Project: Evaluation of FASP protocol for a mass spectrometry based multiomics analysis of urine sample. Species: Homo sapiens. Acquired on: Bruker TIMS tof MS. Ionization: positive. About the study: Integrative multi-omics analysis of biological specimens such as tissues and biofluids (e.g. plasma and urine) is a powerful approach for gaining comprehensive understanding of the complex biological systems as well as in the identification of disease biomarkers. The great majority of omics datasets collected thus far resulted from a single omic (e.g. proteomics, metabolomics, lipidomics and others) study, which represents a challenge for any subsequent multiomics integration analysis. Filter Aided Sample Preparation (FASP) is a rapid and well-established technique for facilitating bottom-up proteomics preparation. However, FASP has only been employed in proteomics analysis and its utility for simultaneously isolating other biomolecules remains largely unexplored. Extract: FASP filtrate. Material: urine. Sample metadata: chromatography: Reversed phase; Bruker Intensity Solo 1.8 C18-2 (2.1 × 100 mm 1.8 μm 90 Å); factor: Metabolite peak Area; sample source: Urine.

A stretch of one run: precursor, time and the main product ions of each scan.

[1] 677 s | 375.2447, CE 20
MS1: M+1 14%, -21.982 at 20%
75.0748 | 2.33
111.0906 | 2.33
117.0662 | 5.17
141.1421 | 2.33
179.9822 | 6.72
189.0880 | 11.37
201.0899 | 6.72
217.1633 | 11.37
218.0703 | 9.30
310.8227 | 2.33
314.1846 | 2.33
358.2333 | 11.88
375.2442 | 100.00

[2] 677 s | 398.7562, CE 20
41.0387 | 30.93
43.0187 | 41.46
45.0334 | 100.00
46.0375 | 26.32
61.0394 | 26.32
73.0283 | 31.57
81.0338 | 28.30
89.0610 | 23.02
111.1288 | 32.23
122.0343 | 32.89
123.0676 | 42.11
132.1404 | 13.82
142.0735 | 37.50
151.1486 | 29.61
165.0927 | 25.66
166.0567 | 23.68
184.0719 | 90.14
205.9793 | 7.24
206.9921 | 19.08
209.1148 | 23.68
260.6415 | 20.40
262.2530 | 19.08
264.2564 | 69.73
265.2702 | 33.54
354.1644 | 13.16
397.2511 | 32.89

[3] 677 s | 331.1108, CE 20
42.8106 | 13.04
43.7256 | 13.04
45.0351 | 81.16
46.3731 | 13.04
53.4508 | 13.04
53.9022 | 13.04
55.9123 | 13.04
56.8872 | 13.04
57.0309 | 85.53
57.0699 | 100.00
71.0835 | 21.75
122.0242 | 46.38
140.0700 | 36.23
146.0712 | 84.07
148.0071 | 56.53
168.9740 | 60.85
198.1262 | 60.85
226.9619 | 88.44
253.1975 | 37.69
257.2431 | 40.58
283.2489 | 13.04
314.9080 | 21.75

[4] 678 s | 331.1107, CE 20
41.0418 | 76.56
58.6456 | 14.06
70.0943 | 14.06
95.0827 | 46.88
107.0492 | 54.69
111.0841 | 54.69
123.1151 | 92.19
154.1191 | 68.75
164.9189 | 45.31
172.8600 | 71.88
177.1619 | 62.50
184.9162 | 89.06
187.0722 | 70.31
188.0690 | 53.12
202.5995 | 100.00
288.9780 | 73.44
297.1841 | 45.31
313.6221 | 14.06
314.1955 | 53.12

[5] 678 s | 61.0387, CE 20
50.6927 | 100.00

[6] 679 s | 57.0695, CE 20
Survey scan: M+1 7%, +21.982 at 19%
40.8981 | 100.00

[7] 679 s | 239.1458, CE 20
45.0333 | 100.00
45.6779 | 5.36
65.0382 | 17.26
66.7764 | 5.36
67.0512 | 41.06
69.6345 | 5.36
70.3175 | 7.14
95.0837 | 19.64
120.6924 | 5.36
145.0527 | 5.36
149.0556 | 27.98
161.1315 | 14.88
181.3131 | 5.36
192.5898 | 5.36
195.0625 | 5.36
209.9789 | 5.36
220.2921 | 5.36

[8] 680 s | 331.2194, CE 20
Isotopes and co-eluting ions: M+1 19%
69.0692 | 58.35
95.0454 | 77.78
96.0982 | 12.50
110.8919 | 12.50
141.0672 | 69.43
148.9822 | 58.35
175.9857 | 12.50
180.8958 | 54.15
186.0978 | 100.00
195.9371 | 12.50
196.8424 | 12.50
197.1290 | 63.87
239.2087 | 12.50
241.9855 | 12.50
242.2450 | 63.87
251.0391 | 12.50
259.8282 | 18.05
260.7741 | 12.50
265.7520 | 12.50
278.2767 | 12.50
286.8791 | 12.50
295.8665 | 12.50

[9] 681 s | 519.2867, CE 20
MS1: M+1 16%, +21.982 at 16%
43.0174 | 100.00
113.8643 | 13.84
133.0856 | 79.98
173.1945 | 13.84
180.0370 | 13.84
184.0723 | 98.44
194.1635 | 13.84
196.0477 | 44.60
199.0194 | 89.21
208.1602 | 35.38
219.1758 | 29.22
252.2958 | 13.84
302.0248 | 67.68
302.2428 | 13.84
305.0000 | 69.24
313.1429 | 46.14
313.2854 | 13.84
318.7252 | 13.84
343.1819 | 66.16
345.2410 | 58.45
346.1175 | 63.09
362.1626 | 43.07
366.3501 | 13.84
472.2547 | 39.99
509.7567 | 13.84

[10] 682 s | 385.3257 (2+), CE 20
40.9607 | 27.17
41.0591 | 8.74
43.8525 | 8.74
46.0642 | 33.98
47.4258 | 8.74
50.4982 | 8.74
54.0398 | 56.30
54.6130 | 8.74
57.0665 | 11.65
57.1377 | 19.42
70.0630 | 44.65
73.0269 | 60.21
77.1039 | 8.74
82.0643 | 48.54
102.6306 | 8.74
105.3488 | 8.74
145.5795 | 8.74
159.1176 | 34.96
159.6648 | 8.74
181.9909 | 8.74
184.0727 | 100.00
185.0740 | 50.49
185.1213 | 39.79
186.0826 | 8.74
250.2486 | 34.96
264.2654 | 29.13
304.1886 | 38.84
324.1142 | 17.48

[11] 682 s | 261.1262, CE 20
56.9797 | 8.11
57.0697 | 100.00
71.9288 | 50.44
72.9358 | 32.42
99.0949 | 8.11
101.9089 | 8.11
129.9727 | 8.11
136.0737 | 24.33
165.0917 | 36.04
166.0347 | 8.11
169.0370 | 32.42
178.8201 | 8.11
197.2241 | 8.11
206.1249 | 8.11
216.1427 | 30.64
261.1284 | 43.24

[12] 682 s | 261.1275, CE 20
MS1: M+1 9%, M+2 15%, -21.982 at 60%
51.0605 | 13.84
53.0378 | 100.00
56.9643 | 63.09
59.0722 | 98.44
67.0551 | 73.83
76.9318 | 38.45
119.0833 | 55.37
156.9831 | 13.84
160.9921 | 72.31
180.0412 | 13.84
183.0340 | 56.93
244.2231 | 33.84
247.0807 | 27.69
252.2559 | 13.84
261.1265 | 76.90

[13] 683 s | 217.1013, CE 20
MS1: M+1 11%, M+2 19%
54.9619 | 51.12
92.0568 | 100.00
105.0671 | 86.67
163.1151 | 20.00
217.1011 | 51.12

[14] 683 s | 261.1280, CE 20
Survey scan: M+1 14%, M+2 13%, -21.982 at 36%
41.0631 | 19.15
45.0378 | 74.46
67.0539 | 72.36
81.0692 | 76.61
154.8380 | 93.60
173.1408 | 19.15
177.0548 | 19.15
200.9408 | 100.00
202.9868 | 19.15
216.0986 | 63.82
251.7519 | 19.15

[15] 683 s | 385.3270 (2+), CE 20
40.1776 | 12.33
42.2561 | 12.33
44.1903 | 12.33
46.2715 | 12.33
57.0699 | 100.00
67.0552 | 69.87
71.0857 | 46.58
72.2262 | 12.33
80.5166 | 12.33
95.6857 | 12.33
103.1280 | 12.33
116.7639 | 12.33
125.9635 | 56.15
140.0221 | 12.33
142.0468 | 54.79
143.9041 | 12.33
183.4654 | 12.33
184.0715 | 60.25
201.1035 | 65.77
203.1790 | 65.77
208.1608 | 12.33
212.1298 | 63.04
252.1786 | 36.99
264.2627 | 52.05
270.7924 | 12.33
272.2007 | 36.99
311.0776 | 13.70
324.1208 | 54.79

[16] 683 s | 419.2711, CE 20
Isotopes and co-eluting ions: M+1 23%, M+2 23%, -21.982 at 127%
41.0379 | 29.44
84.0438 | 45.41
130.0624 | 30.05
135.1166 | 30.05
144.0399 | 5.52
149.0231 | 13.50
155.0065 | 34.35
173.0376 | 20.25
191.0702 | 22.08
199.0186 | 27.00
205.1570 | 7.36
211.0732 | 17.79
217.0288 | 27.00
252.9528 | 25.15
265.2374 | 19.63
267.2578 | 33.74
285.1223 | 40.50
295.9962 | 5.52
297.0409 | 5.52
303.2054 | 5.52
358.1833 | 18.41
413.3245 | 5.52
419.2723 | 100.00

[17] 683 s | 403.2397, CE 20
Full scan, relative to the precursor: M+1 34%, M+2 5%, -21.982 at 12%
43.9368 | 11.40
57.0530 | 70.90
67.0531 | 53.17
138.1022 | 37.96
153.9047 | 11.40
184.0663 | 13.93
191.1930 | 27.86
205.1067 | 64.55
249.0310 | 11.40
264.2650 | 64.55
266.7368 | 11.40
291.2105 | 32.91
297.0193 | 11.40
339.1558 | 11.40
403.2393 | 100.00

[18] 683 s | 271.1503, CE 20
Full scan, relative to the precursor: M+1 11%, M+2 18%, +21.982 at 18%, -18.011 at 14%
44.0259 | 16.94
57.0310 | 83.06
57.0686 | 100.00
83.0465 | 15.26
110.1385 | 15.26
112.0536 | 66.11
123.1131 | 81.35
126.8399 | 15.26
127.0525 | 89.84
159.1175 | 50.83
191.0556 | 77.98
196.1484 | 15.26
197.1290 | 59.33
237.7354 | 15.26
254.0709 | 61.04
254.2441 | 55.91
256.8951 | 15.26
265.1918 | 55.91

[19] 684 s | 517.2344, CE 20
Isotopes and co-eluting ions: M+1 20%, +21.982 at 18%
60.0014 | 10.97
107.1276 | 10.97
124.9960 | 14.64
139.0993 | 10.97
157.0639 | 31.71
184.0664 | 57.32
185.0762 | 10.97
200.0249 | 14.64
200.0897 | 17.08
209.1525 | 59.77
241.1204 | 25.61
283.1114 | 57.32
301.1397 | 48.78
305.1815 | 29.27
338.1003 | 26.83
341.2049 | 100.00
369.7701 | 45.12
381.0574 | 40.23
434.3554 | 10.97
445.2559 | 40.23
472.1721 | 86.57
488.5276 | 10.97
491.1853 | 10.97
511.2482 | 10.97
517.2300 | 59.77

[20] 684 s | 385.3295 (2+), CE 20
43.0404 | 85.99
43.1434 | 18.01
75.0068 | 18.01
81.6971 | 18.01
88.1899 | 18.01
88.3863 | 18.01
101.2468 | 18.01
107.1634 | 18.01
116.4194 | 18.01
117.7870 | 48.00
125.7501 | 18.01
130.9510 | 18.01
145.6364 | 91.99
184.0708 | 100.00
185.0737 | 98.00
242.4869 | 18.01
264.2634 | 81.98
264.2931 | 89.99
271.1961 | 20.00
275.0905 | 64.01
283.0241 | 37.99
293.0669 | 18.01
338.8201 | 18.01
346.0446 | 18.01
348.4638 | 20.00
397.4895 | 18.01
417.0973 | 18.01
429.5340 | 18.01

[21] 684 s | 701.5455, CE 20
86.9617 | 4.17
124.9989 | 14.36
130.0467 | 10.19
132.0902 | 4.17
133.0167 | 4.17
134.0957 | 4.17
137.1319 | 18.05
184.0710 | 100.00
191.1031 | 15.73
200.1084 | 4.17
208.0952 | 13.43
267.9497 | 4.17
269.2892 | 4.17
277.0064 | 16.20
295.2018 | 4.17
298.7771 | 4.17
401.0604 | 11.57
439.2952 | 17.13
467.1856 | 23.61
470.2891 | 20.37
471.2785 | 15.73
483.2207 | 9.26
489.6839 | 7.87
520.8490 | 8.33
551.1678 | 13.43
563.9301 | 20.37
581.8188 | 19.45
621.1428 | 24.54

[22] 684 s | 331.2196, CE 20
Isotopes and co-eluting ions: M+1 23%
43.0298 | 100.00
120.1216 | 15.78
129.0586 | 15.78
133.1654 | 15.78
142.0699 | 68.41
151.8544 | 15.78
176.0730 | 64.89
208.1177 | 15.78
212.2053 | 15.78
223.1075 | 77.20
232.2614 | 15.78
240.2990 | 15.78
267.0609 | 82.47
280.1888 | 15.78
289.9754 | 15.78
291.3635 | 15.78
303.1711 | 35.08
324.1552 | 15.78
331.2199 | 100.00

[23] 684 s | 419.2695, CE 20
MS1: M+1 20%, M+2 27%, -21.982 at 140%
55.0532 | 21.20
61.0380 | 24.00
148.0170 | 3.60
149.8911 | 3.60
152.9838 | 3.60
155.0069 | 22.40
201.8218 | 3.60
203.0019 | 14.00
207.8502 | 3.60
221.8743 | 3.60
230.9605 | 16.80
247.1986 | 12.00
249.0976 | 16.00
273.3434 | 3.60
295.1855 | 3.60
299.2718 | 3.60
316.9741 | 10.80
319.7221 | 3.60
334.1645 | 8.80
347.8553 | 8.80
359.2163 | 22.40
369.6909 | 3.60
372.7555 | 3.60
377.0375 | 16.39
400.2524 | 11.60
419.2726 | 100.00

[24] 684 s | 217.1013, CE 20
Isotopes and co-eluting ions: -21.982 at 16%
75.5522 | 34.62
87.2903 | 34.62
91.9349 | 34.62
100.4544 | 34.62
103.3180 | 34.62
121.7238 | 34.62
162.8943 | 34.62
191.0813 | 100.00
202.7003 | 34.62
212.6107 | 34.62

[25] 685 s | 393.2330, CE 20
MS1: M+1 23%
57.0703 | 90.19
67.0539 | 96.73
98.9838 | 98.34
102.1217 | 14.76
108.0878 | 21.31
124.0442 | 67.24
146.9689 | 52.44
150.9127 | 14.76
155.0026 | 44.26
166.8498 | 14.76
184.0704 | 100.00
210.1246 | 14.76
251.0466 | 73.78
252.1780 | 96.73
257.0739 | 85.25
264.2651 | 27.88
271.0487 | 39.36
272.9953 | 14.76
298.0656 | 73.78
320.2255 | 57.37
353.7295 | 14.76
369.4250 | 14.76
375.1480 | 34.42

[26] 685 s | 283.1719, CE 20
41.0371 | 18.07
42.9970 | 3.96
44.3932 | 3.96
45.0325 | 100.00
49.2352 | 3.96
53.9966 | 27.76
54.7478 | 3.96
57.0686 | 14.98
71.5758 | 4.41
73.0406 | 3.96
74.4646 | 3.96
84.8639 | 3.96
85.0102 | 13.66
93.0838 | 3.96
96.0058 | 3.96
123.9780 | 3.96
133.1328 | 3.96
145.0984 | 17.18
169.0983 | 18.95
181.0930 | 3.96
183.1161 | 17.63
195.4446 | 3.96
196.5713 | 3.96
197.1622 | 18.95
200.1994 | 12.78
201.0502 | 7.05
225.1120 | 11.90

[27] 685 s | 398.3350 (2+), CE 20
43.0538 | 100.00
45.0324 | 31.03
46.0643 | 21.68
57.0683 | 56.64
71.0835 | 38.92
71.5333 | 16.75
94.0720 | 25.61
95.0838 | 24.63
119.0147 | 18.71
128.0590 | 19.70
133.0824 | 19.70
147.0782 | 20.69
152.0538 | 16.26
158.9349 | 17.74
161.0580 | 50.73
184.0682 | 20.69
204.1805 | 13.79
235.1467 | 15.76
253.1923 | 19.21
264.2632 | 54.69
269.1322 | 17.24
295.1808 | 31.52
313.1409 | 19.21
319.1884 | 55.66
339.2175 | 50.73
364.2026 | 18.71
369.0832 | 20.20
478.3294 | 19.21

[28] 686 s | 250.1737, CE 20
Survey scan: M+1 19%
67.0526 | 43.90
75.9448 | 30.49
86.9764 | 10.97
118.8691 | 10.97
136.0460 | 39.01
178.0729 | 50.00
250.1721 | 100.00

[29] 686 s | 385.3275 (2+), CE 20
41.0479 | 74.61
41.1984 | 41.80
43.0525 | 67.19
55.0542 | 53.71
56.9640 | 44.78
59.1957 | 13.43
73.5142 | 13.43
85.5080 | 13.43
89.6555 | 13.43
105.4521 | 13.43
118.3761 | 13.43
129.0660 | 61.18
131.0663 | 46.26
176.4823 | 13.43
184.0708 | 100.00
184.0803 | 85.06
226.5647 | 13.43
235.8151 | 13.43
244.4440 | 13.43
259.2408 | 64.16
262.7321 | 13.43
264.2650 | 52.25
324.0841 | 43.29
324.1106 | 62.70
332.9009 | 13.43
341.1391 | 34.33
387.1791 | 41.80
387.2124 | 41.80

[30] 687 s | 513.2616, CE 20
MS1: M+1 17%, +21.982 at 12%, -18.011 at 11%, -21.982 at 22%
52.0264 | 7.03
61.9355 | 7.03
69.0312 | 49.22
71.1034 | 33.59
110.9449 | 7.03
119.0839 | 78.91
122.0677 | 22.66
137.0202 | 37.50
149.0228 | 31.25
173.1821 | 7.03
177.1261 | 29.69
196.1660 | 7.03
232.0239 | 32.81
240.2405 | 7.03
241.0646 | 21.88
258.1543 | 25.00
303.2033 | 32.81
310.3629 | 7.03
319.2234 | 65.62
331.9493 | 23.44
337.2302 | 100.00
339.2325 | 31.25
421.2651 | 15.62
456.1427 | 21.88
461.2734 | 21.09
471.2842 | 21.88
482.0901 | 42.19
513.2644 | 26.56

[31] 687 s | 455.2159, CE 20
48.1647 | 10.75
59.0683 | 12.90
83.0840 | 66.65
86.0955 | 17.20
93.5545 | 9.68
95.0838 | 76.37
96.4097 | 9.68
149.0538 | 35.47
156.0132 | 43.02
161.1276 | 20.43
169.0114 | 34.40
177.1887 | 9.68
195.0468 | 35.47
197.1494 | 55.91
203.1776 | 67.72
217.0311 | 46.24
222.9739 | 38.72
242.5803 | 38.72
252.1312 | 44.09
279.1559 | 51.61
279.1896 | 100.00
280.1935 | 40.87
285.0641 | 48.39
338.0966 | 25.81
383.2135 | 16.13
407.2024 | 43.02
414.0632 | 59.13
426.3125 | 43.02

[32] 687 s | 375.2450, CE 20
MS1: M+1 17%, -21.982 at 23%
48.9566 | 2.22
55.0155 | 10.13
159.0777 | 9.63
165.1249 | 15.31
182.1903 | 2.22
189.1262 | 15.06
207.8730 | 9.38
236.2347 | 6.92
333.1585 | 4.94
375.2460 | 100.00

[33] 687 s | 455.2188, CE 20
41.0370 | 29.17
55.0539 | 13.70
86.0935 | 13.70
133.0998 | 22.62
135.0420 | 34.52
135.1132 | 22.02
182.2283 | 11.90
187.1438 | 16.66
193.1201 | 28.56
205.1172 | 22.02
223.0962 | 28.56
232.1393 | 21.42
244.1501 | 9.52
248.2461 | 15.48
259.0710 | 42.26
261.2168 | 39.28
277.0374 | 18.46
277.1734 | 15.48
279.1885 | 100.00
279.2241 | 32.74
281.2058 | 22.02
343.1906 | 16.08
374.0699 | 13.70
374.1338 | 21.42
411.2213 | 15.48
426.3224 | 21.42
427.1367 | 17.86
436.0456 | 9.52

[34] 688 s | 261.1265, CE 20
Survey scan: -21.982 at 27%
55.0528 | 80.96
78.9518 | 21.42
81.9786 | 21.42
111.9005 | 21.42
156.9319 | 21.42
179.0178 | 21.42
193.1181 | 21.42
227.2039 | 23.80
261.1272 | 100.00

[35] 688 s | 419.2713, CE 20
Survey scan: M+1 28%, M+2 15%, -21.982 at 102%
43.0548 | 17.70
77.0364 | 16.05
83.0811 | 24.28
105.0668 | 20.58
118.1436 | 3.70
151.0401 | 3.70
159.1092 | 3.70
192.1713 | 3.70
199.0228 | 22.22
238.1065 | 18.10
244.8373 | 3.70
247.2392 | 13.57
260.2313 | 13.99
271.7140 | 3.70
292.2065 | 3.70
293.1346 | 7.82
307.1758 | 3.70
315.1042 | 14.82
341.1529 | 10.70
347.2239 | 3.70
348.1001 | 3.70
358.4363 | 3.70
374.2447 | 25.10
377.1715 | 25.51
419.2699 | 100.00

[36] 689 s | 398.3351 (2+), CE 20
45.0338 | 100.00
57.0676 | 35.03
61.0386 | 52.98
71.0848 | 63.23
84.0796 | 43.58
107.0753 | 41.87
141.9795 | 35.89
147.1174 | 42.72
148.1200 | 42.72
172.0424 | 24.78
184.0728 | 58.11
209.1147 | 29.05
211.1119 | 36.74
228.5995 | 30.76
239.0263 | 27.34
253.0255 | 20.51
257.1165 | 37.60
262.2475 | 17.09
265.2681 | 36.74
271.1491 | 18.80
292.0181 | 30.76
299.2337 | 24.78
319.1928 | 58.98
332.2157 | 24.78
337.2024 | 25.63
343.1828 | 22.22
355.1672 | 22.22
478.3195 | 42.72

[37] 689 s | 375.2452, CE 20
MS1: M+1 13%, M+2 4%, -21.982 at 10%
43.0546 | 12.74
44.0117 | 9.16
50.9886 | 1.62
58.9925 | 7.90
67.0568 | 10.41
68.8785 | 1.62
76.0805 | 1.62
79.9422 | 1.62
83.0496 | 8.62
120.0804 | 9.69
141.0357 | 1.62
147.0832 | 7.72
181.0465 | 1.62
195.1390 | 7.72
230.1134 | 7.72
256.2360 | 6.29
267.0596 | 6.29
329.1811 | 7.00
342.6555 | 1.62
344.7360 | 1.62
349.7266 | 1.62
357.9602 | 5.75
370.4105 | 1.62
371.8882 | 1.62
375.2451 | 100.00

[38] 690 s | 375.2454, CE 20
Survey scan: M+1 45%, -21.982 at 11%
151.1077 | 9.14
157.9219 | 2.66
158.0956 | 9.74
168.0559 | 2.66
190.0463 | 2.66
199.1067 | 12.10
206.9247 | 12.98
210.1084 | 13.87
294.8211 | 2.66
319.2217 | 21.24
341.2169 | 2.66
357.7136 | 2.66
375.2433 | 100.00

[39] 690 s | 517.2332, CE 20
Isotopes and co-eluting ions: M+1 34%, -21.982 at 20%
65.9799 | 6.82
106.0731 | 34.84
120.1026 | 6.82
121.0981 | 39.40
138.9548 | 6.82
149.0957 | 33.33
184.0703 | 36.35
199.0182 | 22.73
228.1001 | 34.08
229.1882 | 25.00
274.9100 | 6.82
293.1482 | 23.49
331.8607 | 6.82
341.2113 | 27.27
345.7874 | 6.82
346.1407 | 40.92
365.0961 | 25.76
398.8914 | 6.82
403.2446 | 6.82
514.3589 | 6.82
517.2363 | 100.00

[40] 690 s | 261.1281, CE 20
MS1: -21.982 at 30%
56.9421 | 33.33
70.0642 | 67.92
83.0322 | 11.11
104.1231 | 11.11
126.9780 | 11.11
135.0788 | 76.56
141.9557 | 60.50
142.8164 | 11.11
149.0956 | 49.39
173.1288 | 61.72
203.1437 | 43.21
252.2584 | 11.11
258.3230 | 11.11
261.1305 | 100.00

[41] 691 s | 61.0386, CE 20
55.2771 | 100.00

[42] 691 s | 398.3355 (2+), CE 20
43.0539 | 38.31
45.0329 | 100.00
67.0526 | 43.26
71.0848 | 39.72
72.0887 | 42.55
74.0327 | 31.91
86.0958 | 33.33
104.1070 | 27.66
121.0621 | 57.47
162.9221 | 23.40
165.0874 | 62.40
178.1540 | 38.31
184.0711 | 94.34
203.1745 | 35.45
237.0935 | 42.55
259.0479 | 35.45
262.2489 | 35.45
264.2703 | 28.37
264.2937 | 34.74
271.1673 | 18.44
281.2260 | 19.15
300.2570 | 35.45
319.1902 | 31.20
321.1907 | 17.72
321.9095 | 27.66
381.0949 | 20.57
419.2509 | 17.72
478.3334 | 18.44

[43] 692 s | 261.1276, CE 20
43.0545 | 58.54
43.3915 | 8.13
44.7626 | 7.32
44.9787 | 38.21
51.0245 | 7.32
57.0679 | 30.08
64.6563 | 7.32
71.5785 | 7.32
71.8847 | 7.32
75.0435 | 63.43
130.9778 | 22.77
133.4794 | 7.32
134.8009 | 7.32
143.8589 | 7.32
206.8295 | 7.32
215.7759 | 7.32
256.0645 | 7.32
261.1290 | 100.00

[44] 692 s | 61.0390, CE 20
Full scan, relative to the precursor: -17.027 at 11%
40.6873 | 100.00
42.4627 | 100.00
51.8655 | 100.00
56.5133 | 100.00

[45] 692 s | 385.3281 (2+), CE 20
41.2910 | 8.33
43.0527 | 33.33
43.5926 | 8.33
49.6485 | 8.33
55.0527 | 55.57
57.0678 | 47.22
59.0509 | 41.67
60.0501 | 8.33
79.0526 | 41.67
82.0629 | 37.96
82.8175 | 8.33
107.2545 | 8.33
110.0578 | 72.22
120.5319 | 8.33
129.0908 | 8.33
131.9478 | 24.07
133.0633 | 32.40
172.6304 | 19.45
184.0694 | 100.00
217.0109 | 23.14
227.1775 | 50.00
251.1734 | 26.86
262.2462 | 32.40
264.2680 | 28.71
307.0553 | 39.82
327.2271 | 11.11
387.2285 | 29.64
689.7045 | 9.26

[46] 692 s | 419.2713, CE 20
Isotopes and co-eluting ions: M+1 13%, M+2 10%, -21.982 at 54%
68.8889 | 3.83
69.0664 | 18.73
76.0377 | 20.85
98.9837 | 24.26
134.8210 | 3.83
146.9957 | 4.25
156.1414 | 4.25
184.0720 | 14.89
192.7993 | 3.83
209.1326 | 17.02
215.1413 | 11.49
215.9422 | 3.83
219.1343 | 3.83
249.9794 | 3.83
312.2964 | 21.28
314.2459 | 3.83
321.9715 | 3.83
340.1862 | 10.64
353.2295 | 12.34
363.2426 | 12.77
404.8780 | 3.83
407.8912 | 3.83
419.2706 | 100.00

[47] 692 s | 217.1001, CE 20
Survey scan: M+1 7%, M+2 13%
112.0302 | 36.01
142.0548 | 36.01
172.1053 | 64.01
217.0984 | 100.00

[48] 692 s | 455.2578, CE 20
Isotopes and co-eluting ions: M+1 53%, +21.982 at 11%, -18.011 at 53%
56.0392 | 96.24
119.9304 | 16.98
121.0609 | 69.82
184.8857 | 81.15
187.1470 | 33.96
189.2368 | 16.98
241.1525 | 16.98
243.2068 | 69.82
243.2708 | 16.98
244.2278 | 16.98
290.1367 | 79.25
310.0862 | 79.25
315.0662 | 41.50
316.1599 | 41.50
340.1722 | 62.26
365.0335 | 100.00
369.0173 | 16.98
373.0104 | 58.50
421.3672 | 47.17
423.9883 | 16.98
434.3488 | 16.98
437.1998 | 45.29

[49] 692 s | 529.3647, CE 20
43.0528 | 70.17
50.9168 | 13.43
61.0358 | 89.55
86.0294 | 44.78
107.0040 | 13.43
121.0621 | 61.18
141.0657 | 64.16
163.9880 | 49.24
175.0528 | 13.43
178.1151 | 35.82
182.9998 | 53.71
213.9329 | 13.43
227.0594 | 58.20
279.8521 | 13.43
289.9540 | 13.43
290.2651 | 56.74
315.1758 | 100.00
334.2067 | 62.70
343.1857 | 59.72
398.8569 | 13.43
422.0423 | 13.43
436.0276 | 13.43
441.3141 | 29.86
442.3300 | 23.88
445.0831 | 13.43
466.1500 | 59.72
477.2377 | 50.73
483.9666 | 13.43

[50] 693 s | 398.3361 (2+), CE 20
43.0541 | 26.86
45.0331 | 100.00
57.0699 | 58.30
69.0687 | 24.02
71.0729 | 15.20
71.0840 | 27.56
73.0270 | 30.40
73.1200 | 6.36
86.1350 | 5.30
103.0529 | 20.50
149.0937 | 8.83
160.9863 | 18.37
173.0928 | 11.31
177.1235 | 19.08
184.0706 | 36.74
185.0185 | 9.89
191.1415 | 15.55
223.2013 | 14.84
226.6214 | 19.43
247.1994 | 18.37
262.2484 | 21.91
263.2527 | 9.89
264.1331 | 16.26
265.2653 | 12.72
271.1539 | 9.89
292.2202 | 18.37
295.1884 | 14.49
337.2012 | 10.96

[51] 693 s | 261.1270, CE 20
44.7647 | 6.52
48.1211 | 6.52
61.0086 | 33.33
71.0845 | 36.23
90.1413 | 6.52
106.0855 | 40.58
107.1666 | 6.52
118.8554 | 6.52
133.0640 | 21.02
137.0383 | 6.52
139.9851 | 32.62
188.6837 | 6.52
229.2031 | 6.52
261.1267 | 100.00
